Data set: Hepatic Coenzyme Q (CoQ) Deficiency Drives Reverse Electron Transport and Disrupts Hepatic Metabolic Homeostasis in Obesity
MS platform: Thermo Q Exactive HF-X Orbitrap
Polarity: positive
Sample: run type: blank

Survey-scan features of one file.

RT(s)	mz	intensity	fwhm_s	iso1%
67	308.207	2.0e5	4	-
67	149.045	1.6e5	4	-
67	167.056	1.5e5	4	-
67	235.118	1.4e5	4	-
67	485.113	1.4e5	5	-
67	313.162	1.3e5	4	-
67	480.158	1.2e5	5	-
67	179.055	1.0e5	4	-
67	281.051	1.0e5	5	-
67	301.141	1.0e5	11	-
67	91.055	9.4e4	8	-
67	298.082	9.3e4	4	-
67	319.212	8.9e4	4	-
67	462.147	8.3e4	10	-
67	299.062	7.3e4	8	-
67	150.027	7.3e4	11	-
67	441.788	6.6e4	5	-
67	335.126	6.4e4	7	-
67	427.068	5.8e4	4	-
67	224.064	5.8e4	7	-
67	299.080	4.7e4	6	-
69	393.286	3.6e6	5	22
69	376.260	1.1e6	5	23
69	434.313	8.9e5	5	22
69	398.242	3.3e5	5	20
69	327.008	2.0e5	9	-
69	421.318	1.9e5	5	30
69	329.005	1.7e5	7	-
69	337.075	1.1e5	5	-
69	768.539	8.9e4	4	-
69	384.772	7.9e4	7	-
69	449.349	6.7e4	7	-
69	331.002	6.5e4	5	-
69	599.391	4.8e4	4	-
70	473.265	2.3e5	5	20
70	415.212	8.6e4	5	-
70	432.239	7.7e4	4	-
70	247.227	7.2e4	7	-
71	171.138	1.1e5	7	-
71	299.183	5.9e4	4	-
